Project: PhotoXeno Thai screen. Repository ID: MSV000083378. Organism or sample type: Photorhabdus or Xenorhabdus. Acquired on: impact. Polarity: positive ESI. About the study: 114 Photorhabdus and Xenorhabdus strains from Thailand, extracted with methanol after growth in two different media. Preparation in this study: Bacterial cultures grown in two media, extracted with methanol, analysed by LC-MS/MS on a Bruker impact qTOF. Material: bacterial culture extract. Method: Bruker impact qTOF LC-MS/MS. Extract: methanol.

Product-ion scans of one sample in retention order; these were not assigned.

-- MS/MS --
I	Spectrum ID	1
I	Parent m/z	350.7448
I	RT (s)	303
   ProductMz     Relative
     344.285           73
     343.282          519
     326.243          216
     326.150           42
     262.170           51
     245.133          225
     230.198          128
     218.141           34
     217.137          259
     213.159          386
     196.133           39
     186.169           42
     185.165          334
     174.057           80
     169.133           87
     143.087           95
     142.086          772
     134.027          138
     131.130           37
     129.101           35
     128.107           36
     128.068           31
     120.080           80
     118.068          415
     115.093           48
     114.091          999
     104.052           94
     100.074           56

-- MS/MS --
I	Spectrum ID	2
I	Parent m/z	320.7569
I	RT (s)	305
   ProductMz     Relative
     320.759          186
     318.665          117
     318.165          999
     315.275           88
     286.203           86
     279.136          119
     227.176          102
     213.160          327
     205.095          140
     202.191          150
     196.133           67
     188.175          103
     185.166          168
     162.973          230
     156.101           72
     152.946           96
     146.061          106
     142.085          669
     138.033           93
     134.977          117
     131.050           92
     130.066          137
     128.106           73
     126.104           70
     114.090          436
     103.033          120
     100.110          325
     100.076           86

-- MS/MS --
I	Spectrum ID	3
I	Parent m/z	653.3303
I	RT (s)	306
   ProductMz     Relative
     653.335          999
     649.350           25
     457.240           26
     455.251           30
     423.173           21
     422.174           38
     360.199           25
     350.749           28
     268.158           40
     259.111           40
     233.128           22
     232.131           33
     229.156           29
     188.092           88
     186.168           24
     183.149           22
     171.115           22
     170.081          114
     169.061           30
     164.071           22
     157.065           21
     133.083           21
     131.053           29
     129.100           26
     128.071           46
     126.055           35
     120.082           22
     100.075           21

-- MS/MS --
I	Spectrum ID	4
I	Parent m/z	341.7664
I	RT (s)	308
   ProductMz     Relative
     341.770          125
     340.260          264
     340.179           28
     326.253           81
     240.182           21
     230.197          145
     228.178           34
     227.175          268
     213.165           79
     200.184           45
     199.180          284
     188.176           29
     185.164           81
     156.102           45
     143.089           65
     142.086          741
     131.129           40
     128.106           64
     115.094           63
     114.090          999
     100.111           91

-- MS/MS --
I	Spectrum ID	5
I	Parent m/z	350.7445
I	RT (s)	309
   ProductMz     Relative
     350.749          187
     344.283           80
     343.281          563
     327.251           22
     326.250           54
     245.132          129
     231.200           29
     230.198           81
     218.139           30
     217.137          280
     213.162          114
     196.132           21
     185.165           60
     173.042           94
     143.089           38
     142.086          312
     131.128           33
     120.064           52
     119.071           67
     118.068          999
     115.094           22
     114.090          300
      99.044           21

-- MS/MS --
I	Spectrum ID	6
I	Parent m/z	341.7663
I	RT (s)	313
   ProductMz     Relative
     341.771          169
     340.260          269
     340.178           26
     326.248          101
     230.197          140
     228.179           22
     227.175          169
     214.165           26
     213.161          226
     199.180          114
     186.168           23
     185.165          222
     156.101          179
     143.089           38
     142.086          465
     131.128           41
     128.106          260
     115.093           33
     114.090          584
     101.114           61
     100.111          999
     100.075           25

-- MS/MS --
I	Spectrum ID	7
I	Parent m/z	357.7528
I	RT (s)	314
   ProductMz     Relative
     357.756          197
     343.281           96
     340.259          134
     326.244          122
     262.170          173
     245.143           88
     227.175          143
     220.089           84
     213.160          194
     199.180          105
     185.165          217
     177.112          116
     173.080           80
     166.092          107
     156.102          202
     155.070          129
     144.077          207
     142.086          400
     133.085          539
     129.054          105
     128.106          266
     122.064          230
     118.068          113
     114.091          632
     111.044          171
     100.111          999
     100.051          127
      99.043          243

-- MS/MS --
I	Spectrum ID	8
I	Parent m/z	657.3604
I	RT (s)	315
   ProductMz     Relative
     657.366          999
     655.337           17
     654.339           15
     653.336           59
     638.318           14
     455.252           13
     443.263           13
     425.137           12
     411.179           15
     372.239           12
     346.139           11
     341.767           38
     340.089           13
     327.157           17
     323.069           14
     286.791           13
     266.081           15
     243.104           12
     220.084           11
     215.104           12
     205.095           11
     188.090           22
     159.090           12
     136.074           18
     134.026           37
     133.084           37
     129.103           12
     128.069           26

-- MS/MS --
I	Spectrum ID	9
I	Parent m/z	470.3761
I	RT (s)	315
   ProductMz     Relative
     470.377          425
     444.269          170
     443.761          250
     430.749          181
     393.238          172
     379.750          226
     360.193          934
     281.004          280
     276.119          161
     276.070          259
     272.177          158
     264.142          158
     263.140          999
     232.133          184
     213.160          229
     212.149          184
     211.144          476
     188.088          158
     183.149          490
     142.081          161
     134.025          175
     126.053          178
     124.040          166
     120.080          208
     119.085          226
     114.092          161
     100.110          158
      98.059          190

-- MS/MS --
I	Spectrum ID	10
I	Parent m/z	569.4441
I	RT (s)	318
   ProductMz     Relative
     463.214          176
     457.260          217
     411.196          179
     379.249          358
     326.172          196
     312.167          183
     283.113          438
     266.088          372
     263.135          183
     243.132          220
     229.156          196
     227.107          193
     213.122          293
     211.145          265
     195.113          186
     188.092          610
     183.148          403
     173.074          279
     170.082          999
     169.135          196
     160.042          472
     159.093          210
     148.077          248
     144.065          196
     128.107          245
     128.069          513
     105.055          214
     104.052          999

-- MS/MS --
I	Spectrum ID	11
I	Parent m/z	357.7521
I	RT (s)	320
   ProductMz     Relative
     357.756          232
     344.283           96
     343.281          457
     340.260           73
     326.253           66
     281.118           35
     259.147           74
     245.132           81
     231.153          157
     230.197          117
     227.177           61
     220.088          132
     217.136          109
     213.164           49
     199.179           58
     185.166           99
     174.058           34
     166.091           44
     156.101          102
     144.076           36
     143.089           60
     142.086          367
     133.084           78
     128.106          146
     120.064           49
     118.068          999
     114.090          489
     100.111          602

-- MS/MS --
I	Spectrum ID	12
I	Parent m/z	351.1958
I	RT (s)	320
   ProductMz     Relative
     348.776           71
     348.212          122
     347.208          195
     343.281          462
     241.192           87
     230.196          119
     227.178          133
     221.139           66
     215.105           77
     199.180          152
     188.070           60
     177.113          185
     166.090          140
     156.102          122
     144.077          146
     143.087           75
     142.084          338
     134.090           63
     134.026           73
     133.085          315
     130.084           71
     128.106          280
     126.101           65
     124.081           65
     118.069           96
     117.069           90
     114.090          512
     100.111          999

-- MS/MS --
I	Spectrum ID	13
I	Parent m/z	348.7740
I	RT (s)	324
   ProductMz     Relative
     348.779          135
     344.285           56
     343.282          325
     341.265           30
     340.261          130
     326.253           23
     241.191           41
     230.197           98
     228.179           24
     227.175          178
     213.168           70
     200.183           24
     199.180          169
     185.164           80
     156.101          240
     143.089           23
     142.086          249
     131.128           33
     129.109           25
     128.106          316
     114.091          318
     101.114           62
     100.111          999

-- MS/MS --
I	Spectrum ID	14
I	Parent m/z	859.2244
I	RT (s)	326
   ProductMz     Relative
     859.229           44
     540.035           70
     410.026           49
     349.072          104
     348.070          999
     137.064           43
     136.061          797
      97.027           22

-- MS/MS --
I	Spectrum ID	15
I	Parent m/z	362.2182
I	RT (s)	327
   ProductMz     Relative
     358.299           36
     358.227           40
     357.297           81
     355.275           35
     354.276           89
     340.260          113
     262.169           60
     245.142           72
     227.176          114
     220.088           60
     213.159           57
     199.181          105
     185.165           71
     177.112           83
     157.104           46
     156.101          189
     146.093           47
     142.086          205
     134.026           38
     133.085          339
     128.106          280
     124.080          138
     119.071           35
     118.068          116
     114.091          225
     102.067          202
     101.114           68
     100.111          999

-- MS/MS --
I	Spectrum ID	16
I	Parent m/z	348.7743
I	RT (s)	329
   ProductMz     Relative
     348.778          148
     344.285           32
     343.282          193
     341.263           28
     340.261          123
     326.245           73
     244.213           60
     241.191           31
     230.197           44
     228.180           23
     227.177          121
     213.160          126
     199.180          107
     185.165          120
     156.101          185
     143.089           23
     142.086          268
     131.128           28
     129.109           21
     128.106          218
     114.091          316
     101.114           61
     100.111          999

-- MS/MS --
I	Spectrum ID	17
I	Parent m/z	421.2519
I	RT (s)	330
   ProductMz     Relative
     421.256          999
     419.226           53
     412.745           12
     412.250           11
     392.234            8
     391.732           19
     348.714            9
     340.232            7
     330.215            8
     329.216           13
     328.718           68
     328.217          165
     323.208           10
     318.182            8
     298.691           12
     272.174           21
     263.171           11
     205.096           28
     188.071           47
     168.102           10
     159.092           36
     152.056           12
     149.023           26
     133.085           32
     126.103            9
     112.086           12
     111.043            8
      99.043            8

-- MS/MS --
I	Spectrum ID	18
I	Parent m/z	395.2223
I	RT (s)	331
   ProductMz     Relative
     393.257          809
     392.754          624
     392.254          812
     300.203          129
     299.714           98
     299.213          250
     253.165           63
     221.138          150
     216.102           89
     210.117           97
     205.096           77
     199.124           77
     188.103          214
     188.070          118
     185.163           57
     178.116           67
     177.112          438
     166.090          500
     159.091          104
     155.097          111
     147.081           52
     144.076          760
     142.086           60
     134.089           74
     133.086          999
     124.080          110
     112.087           57
     102.066          104

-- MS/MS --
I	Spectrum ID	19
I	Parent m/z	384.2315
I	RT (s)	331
   ProductMz     Relative
     357.297           44
     348.779           64
     343.282           29
     326.245           64
     233.063           25
     213.160           55
     185.165           46
     177.112          111
     173.042           94
     165.999           66
     155.098           58
     148.971           29
     147.080          226
     146.093           45
     142.087           52
     136.973           38
     136.022           28
     135.029           44
     134.027          999
     133.085          319
     124.080           99
     119.084           87
     114.090           40
     111.072           29
     107.048           27
     102.066          192
     100.111           43

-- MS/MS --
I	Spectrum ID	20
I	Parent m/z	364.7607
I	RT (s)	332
   ProductMz     Relative
     364.766          288
     358.301           60
     357.297          347
     354.277           91
     343.281          216
     322.147           59
     281.101           54
     259.147          113
     245.138           90
     244.213           51
     231.152          172
     230.198          114
     227.175          171
     217.136           65
     213.162           73
     199.181          100
     185.165           66
     173.041          283
     165.998           72
     156.102          250
     142.086          299
     134.027          929
     128.106          430
     119.070           55
     118.068          865
     114.090          227
     101.114           75
     100.111          999

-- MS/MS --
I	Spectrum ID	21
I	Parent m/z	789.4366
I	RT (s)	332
   ProductMz     Relative
     789.442          999
     786.406           35
     786.039           16
     785.550           15
     785.469           15
     785.409           90
     579.292           21
     542.277           20
     489.248           15
     489.193           16
     474.199           20
     474.168           15
     449.191           17
     387.663           16
     379.246           15
     221.136           26
     211.133           18
     200.103           36
     197.128           21
     188.089           15
     183.077           16
     178.115           19
     177.113           47
     161.042           15
     141.067           18
     134.089           34
     134.030           20
     133.084           93

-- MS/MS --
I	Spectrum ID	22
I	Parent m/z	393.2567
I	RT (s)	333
   ProductMz     Relative
     383.738          108
     301.207          133
     300.704          247
     300.203          999
     299.713          222
     299.214          559
     277.201           98
     270.192           88
     253.166          111
     248.178           79
     244.162          178
     243.177           94
     205.097          238
     189.073           80
     188.070          582
     183.079           81
     177.111          146
     166.090          164
     159.092          485
     154.097          100
     149.022          218
     144.076          275
     133.085          265
     124.081           83
     112.086          116
     109.075           86
     102.067           87
      95.058           89

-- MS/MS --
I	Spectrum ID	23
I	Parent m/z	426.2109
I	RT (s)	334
   ProductMz     Relative
     426.216          440
     379.245          102
     253.166           93
     250.143          100
     233.118          101
     233.069           86
     232.132          140
     221.137           96
     215.107          427
     188.070          276
     177.112          276
     175.097          112
     166.090          220
     159.092          178
     159.044          194
     155.069          123
     152.058          123
     144.077          639
     136.062          111
     134.089           82
     134.027           91
     133.085          999
     129.054           97
     122.064          162
     111.044          175
     102.066           93
     100.051          139
      99.043          217

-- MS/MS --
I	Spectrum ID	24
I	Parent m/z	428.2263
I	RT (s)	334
   ProductMz     Relative
     428.231          999
     426.717           15
     426.217           37
     425.725           28
     425.222           36
     417.239           12
     379.746           14
     379.245           29
     336.714           12
     336.214           43
     286.203            9
     280.173            6
     271.142            7
     250.144            5
     233.117            5
     232.131            9
     215.107           10
     210.116           17
     188.103           23
     188.070           15
     177.112           20
     166.090           35
     159.092            8
     144.076           38
     134.089            6
     133.085           64
     122.063            7
      99.043            6

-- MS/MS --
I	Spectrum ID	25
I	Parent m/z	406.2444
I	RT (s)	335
   ProductMz     Relative
     250.145           29
     221.138           91
     219.122           23
     215.106           24
     199.125           89
     178.116           26
     177.112          412
     175.095           24
     168.107           27
     157.064           31
     155.099          336
     146.093          137
     134.088           50
     133.085          999
     131.070           33
     124.080          379
     117.091           22
     111.072           46
     102.066          380

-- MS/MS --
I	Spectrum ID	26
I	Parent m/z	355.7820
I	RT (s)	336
   ProductMz     Relative
     355.787          114
     354.275          127
     343.282           26
     340.269           49
     241.191           69
     230.198           65
     227.176          111
     213.196           25
     213.171           45
     200.184           21
     199.180          143
     157.105           29
     156.101          270
     142.087           39
     129.109           42
     128.106          342
     114.091           87
     101.114           54
     100.111          999

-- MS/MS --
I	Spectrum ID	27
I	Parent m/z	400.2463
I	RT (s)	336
   ProductMz     Relative
     400.250          999
     392.231           12
     379.241           10
     343.245           13
     325.044           10
     308.212           14
     307.711           76
     307.211          262
     298.224           16
     284.209           16
     253.165           23
     251.169           32
     242.166           13
     213.135           39
     205.097           33
     196.107           12
     188.072           48
     183.082           10
     168.112           11
     159.092           32
     157.065           22
     155.084           10
     147.079           50
     129.101           11
     119.085           12
     115.086           14
     112.086           10
     109.075           20

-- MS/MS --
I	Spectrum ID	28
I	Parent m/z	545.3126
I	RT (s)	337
   ProductMz     Relative
     478.225           52
     470.241           80
     429.755           55
     429.253           54
     415.254           45
     371.227           53
     331.176           55
     327.246          243
     327.202           42
     326.244          999
     309.180           62
     287.148           47
     283.177           57
     272.155           43
     243.125           63
     239.149           86
     221.137           81
     213.159          143
     206.114           41
     195.123           60
     188.164           56
     177.112          241
     175.097           69
     155.068           70
     133.086          865
     131.070           81
     113.059           56
     111.043           67

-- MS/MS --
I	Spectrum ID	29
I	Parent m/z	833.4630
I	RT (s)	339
   ProductMz     Relative
     833.464          999
     830.453          142
     829.450          348
     826.482          103
     644.816           97
     611.347          125
     446.187          106
     442.298          100
     441.302           92
     427.217          103
     425.217          103
     424.212          596
     421.256          153
     419.239          147
     407.233          109
     407.177          161
     385.243           92
     379.740          106
     328.123          106
     325.174          109
     251.148          114
     250.145          401
     243.136           95
     241.034          122
     188.088          150
     157.063          231
     150.100           95
     133.086          351

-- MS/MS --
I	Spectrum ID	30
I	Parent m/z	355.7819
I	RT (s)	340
   ProductMz     Relative
     355.786          147
     354.276          133
     343.282           28
     340.260          105
     244.213           78
     241.191           58
     228.180           20
     227.177          145
     213.196           31
     213.160           32
     199.180          128
     185.164           45
     157.105           23
     156.102          233
     142.086          148
     131.128           22
     129.110           25
     128.106          320
     114.090          157
     101.114           60
     100.111          999

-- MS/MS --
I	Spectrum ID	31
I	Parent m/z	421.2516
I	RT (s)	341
   ProductMz     Relative
     421.256          999
     413.738           15
     408.183           17
     407.182           66
     406.196           15
     404.181           12
     391.732           19
     390.155           22
     348.145           15
     330.133           12
     329.218           16
     328.718           68
     328.216          157
     298.692           15
     274.072           20
     272.174           23
     253.166           11
     251.146           14
     250.144          131
     233.117           12
     232.133           42
     215.106           29
     205.097           29
     188.071           48
     175.071           11
     159.092           30
     152.056           12
     149.023           14

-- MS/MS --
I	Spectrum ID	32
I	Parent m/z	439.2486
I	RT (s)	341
   ProductMz     Relative
     439.251          125
     421.757           51
     405.742           70
     405.242           76
     391.745           43
     391.247           65
     379.244           97
     350.230          104
     298.203           43
     265.166           67
     254.145           52
     250.145           46
     232.130          183
     221.137          138
     210.116          191
     199.125           76
     188.102          386
     177.113          495
     166.089          546
     166.054           68
     157.065           44
     155.098           75
     146.092           60
     144.076          593
     133.085          999
     125.072           56
     124.080          142
     102.067           48

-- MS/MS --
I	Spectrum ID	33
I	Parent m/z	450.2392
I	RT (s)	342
   ProductMz     Relative
     450.244          999
     448.730           37
     448.228           54
     447.738           25
     447.239           47
     303.153           47
     302.150          261
     245.129           61
     221.140           27
     217.133           74
     210.117           25
     205.098           55
     199.125           27
     188.102           35
     188.070           34
     177.112          176
     166.089           50
     157.064           26
     155.099           86
     146.093           56
     144.076           69
     134.088           31
     133.085          382
     124.081          107
     120.080           38
     111.072           25
     104.052           58
     102.066          135

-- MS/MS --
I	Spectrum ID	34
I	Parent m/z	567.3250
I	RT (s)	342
   ProductMz     Relative
     565.248          157
     564.249          291
     421.757          298
     421.255          841
     385.747           96
     385.248          155
     378.165          185
     356.289          136
     355.785          199
     340.257           92
     331.176          108
     327.204          133
     309.191          104
     287.149          142
     283.175          176
     283.109           99
     262.078          105
     243.122          165
     239.148          205
     221.139          129
     195.123          162
     177.113          408
     170.061          159
     157.064           97
     155.069          112
     134.088          101
     133.085          999
     111.043          119

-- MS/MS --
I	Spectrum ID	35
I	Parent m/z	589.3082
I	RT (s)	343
   ProductMz     Relative
     589.314          282
     587.245           61
     569.235           43
     421.757           62
     421.254           70
     415.254           40
     375.201           52
     371.228           69
     331.175           67
     327.200           84
     287.149          106
     283.174           67
     250.143           40
     243.123           88
     239.149          149
     221.137           89
     199.096           67
     195.123          104
     177.112          360
     175.096           70
     155.070           95
     151.096           40
     134.089           74
     133.085          999
     131.070           63
     113.059           55
     111.043           78
      95.048           58

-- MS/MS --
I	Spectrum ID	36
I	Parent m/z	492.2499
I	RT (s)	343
   ProductMz     Relative
     492.254          999
     489.761           66
     489.251           40
     488.233           31
     481.265           57
     478.224           34
     388.255           51
     379.243           75
     356.288           45
     356.232           33
     355.786          101
     285.156           57
     275.167           33
     258.142           29
     221.140           77
     219.121           40
     186.086           65
     177.111           84
     175.094           29
     155.068           47
     144.080           34
     133.086          353
     124.080           30
     122.064           61
     111.042           39
     102.065           45
     100.051           38
      99.043           73

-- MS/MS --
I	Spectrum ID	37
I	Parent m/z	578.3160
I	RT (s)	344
   ProductMz     Relative
     576.267          999
     575.349          124
     574.792          200
     557.235          145
     463.139          129
     437.244          140
     437.170          121
     429.235          119
     425.192          124
     421.259          250
     416.227          132
     385.747          140
     364.179          124
     303.096          253
     301.149          469
     214.052          166
     199.106          200
     188.092          306
     186.058          129
     177.112          243
     172.071          219
     170.082          330
     154.067          163
     147.068          124
     133.085          277
     131.068          119
     117.090          111
     113.059          171

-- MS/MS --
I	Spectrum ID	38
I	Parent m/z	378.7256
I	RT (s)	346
   ProductMz     Relative
     378.729          999
     349.209           11
     348.712           10
     300.204           45
     286.692           18
     286.191          106
     285.690          369
     283.177           14
     282.192           19
     256.166           32
     255.182           13
     238.155           11
     233.163           39
     230.150           11
     229.148          225
     220.143           79
     205.097           50
     199.130           10
     195.149           24
     189.074           11
     188.071          100
     170.092           29
     159.091           75
     130.064           12
     115.086           28
     112.086           21
     100.075           17
      95.059           21

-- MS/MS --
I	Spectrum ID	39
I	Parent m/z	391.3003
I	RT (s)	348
   ProductMz     Relative
     391.305          326
     379.735          210
     379.235          229
     378.731          439
     343.282          377
     340.263          106
     327.250          120
     326.244          589
     286.194          152
     285.691          133
     285.227          144
     255.168          135
     227.177           86
     213.159          461
     199.177           89
     188.074           89
     185.165          303
     160.108          104
     157.065          115
     149.023          155
     142.086          999
     141.115           81
     134.026          200
     121.050          202
     118.067          105
     114.091          602
     110.059           83
     100.075           80

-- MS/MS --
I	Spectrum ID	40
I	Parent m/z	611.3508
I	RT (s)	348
   ProductMz     Relative
     611.354          223
     425.191           39
     419.227           36
     415.251           52
     375.203           44
     371.226           68
     331.175           43
     327.203          101
     316.179           37
     287.148           62
     283.176           94
     265.162           35
     243.121           67
     239.148           90
     221.139          109
     219.121           40
     199.098           54
     195.122           76
     178.117           36
     177.112          448
     175.096           52
     155.069           90
     151.095           36
     137.062           52
     134.089           68
     133.085          999
     131.069           76
     111.044           46

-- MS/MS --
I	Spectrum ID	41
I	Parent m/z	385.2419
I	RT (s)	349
   ProductMz     Relative
     385.245          885
     379.732          242
     379.233          526
     378.729          999
     322.205          160
     308.855          153
     293.194          171
     292.682          153
     286.189          160
     285.691          373
     238.152          153
     230.958          164
     229.146          228
     215.105          181
     214.988          331
     176.133          181
     165.102          164
     160.111          256
     159.114          213
     146.065          160
     142.086          188
     137.062          160
     136.975          199
     134.027          601
     133.102          142
     119.084          195
     115.086          242
     100.110          156

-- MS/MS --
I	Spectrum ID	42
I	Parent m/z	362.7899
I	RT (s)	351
   ProductMz     Relative
     362.794           92
     357.297           44
     354.277          128
     244.213           57
     241.191          101
     227.177           86
     213.197           46
     199.181          138
     156.102          286
     129.110           34
     128.106          378
     114.091           41
     101.114           46
     100.111          999

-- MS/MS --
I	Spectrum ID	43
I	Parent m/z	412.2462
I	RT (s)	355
   ProductMz     Relative
     410.199          288
     409.196          835
     408.185           90
     392.179          107
     391.186          348
     375.163           62
     374.160          199
     332.148           40
     251.147          245
     250.144          999
     234.119           46
     233.136          187
     233.117           95
     232.133          706
     216.110          105
     215.107          264
     197.097           42
     176.071           74
     160.060          125
     159.044           92
     158.067           38
     157.064          299
     149.059          108
     142.049          120
     133.065           65
     114.054           43
     100.038           92
      98.059           56

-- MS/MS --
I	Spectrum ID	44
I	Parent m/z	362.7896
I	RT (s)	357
   ProductMz     Relative
     362.794          114
     357.297           56
     354.275           84
     244.214           29
     241.190           34
     227.176           74
     213.196           24
     199.180           57
     156.102          134
     142.086           30
     128.106          175
     114.091           23
     101.114           61
     100.111          999

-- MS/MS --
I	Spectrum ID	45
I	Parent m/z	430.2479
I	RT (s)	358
   ProductMz     Relative
     430.253          999
     428.266           16
     427.196           26
     426.195           68
     409.188           16
     408.185           17
     392.232           21
     338.213           26
     337.715           69
     337.212          145
     295.120           20
     294.116           34
     279.169           44
     276.105           17
     273.138           21
     251.146           35
     250.144           19
     233.136           18
     216.110           18
     188.071           64
     163.036           18
     159.092           34
     157.064           21
     147.081           16
     136.042           22
     134.026           27
     128.108           18
     117.069           16

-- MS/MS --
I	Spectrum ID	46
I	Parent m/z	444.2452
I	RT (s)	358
   ProductMz     Relative
     444.251          110
     442.349          153
     441.341           42
     441.293           45
     440.841           61
     439.330           85
     423.256          103
     422.758          216
     422.254          510
     399.256           61
     398.757          246
     398.253          484
     334.763           48
     329.718           42
     329.216           37
     327.248          199
     326.243          999
     305.716           39
     305.214          120
     230.197           68
     214.164           47
     213.160          442
     188.069           35
     185.166          222
     147.080           60
     142.086          126
     114.091          169
     101.070           37

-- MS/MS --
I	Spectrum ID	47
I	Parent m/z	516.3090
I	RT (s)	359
   ProductMz     Relative
     514.773           80
     514.271           72
     514.171          157
     510.612           57
     437.239           57
     393.211           99
     355.973           89
     349.183           63
     327.082          144
     302.196          106
     287.176           48
     265.167           62
     261.130           99
     243.150           78
     221.138          151
     199.124          135
     188.094          140
     177.112          449
     170.081          258
     168.108           77
     155.099          392
     146.094          106
     133.086          999
     128.070          130
     124.080          158
     120.079           94
     111.073           56
     102.067          182

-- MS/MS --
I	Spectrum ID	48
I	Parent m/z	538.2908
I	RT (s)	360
   ProductMz     Relative
     538.296          261
     309.190           20
     265.165           84
     243.152           86
     221.138          178
     199.126          195
     178.115           26
     177.112          506
     175.097           49
     168.106           39
     155.099          254
     146.093          128
     144.076           21
     134.089           44
     133.085          999
     131.071           33
     124.080          201
     111.072           30
     102.066          300

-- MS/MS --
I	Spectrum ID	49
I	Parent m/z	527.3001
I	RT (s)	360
   ProductMz     Relative
     527.303           85
     525.623          140
     525.285          150
     524.263           86
     508.918          131
     508.586          220
     503.599          162
     503.264           98
     492.758           92
     481.263          122
     437.238          141
     393.206          119
     373.015          147
     305.158           89
     276.156          129
     261.134          115
     232.128          106
     221.139          277
     199.127          100
     188.102          251
     177.111          433
     166.090          170
     155.098          125
     147.064          101
     144.077          407
     133.085          999
     131.068           83
      95.046           91

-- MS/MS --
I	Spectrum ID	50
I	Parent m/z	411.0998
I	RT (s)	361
   ProductMz     Relative
     276.069           20
     250.144           29
     232.133           26
     158.068          106
     157.064          999
     134.026           69
     129.069          164
     128.061           46

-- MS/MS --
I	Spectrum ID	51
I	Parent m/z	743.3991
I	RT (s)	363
   ProductMz     Relative
     743.402          999
     741.424           37
     740.921           54
     740.393           38
     733.413           14
     732.914           27
     732.410           43
     525.289           17
     437.236           17
     393.210           13
     375.200           16
     349.183           14
     331.176           18
     327.201           15
     287.149           14
     283.175           15
     239.149           15
     221.139           27
     199.096           13
     195.123           14
     177.112          124
     175.096           22
     155.070           25
     134.088           24
     133.085          325
     131.070           28
     113.059           14
      95.048           19
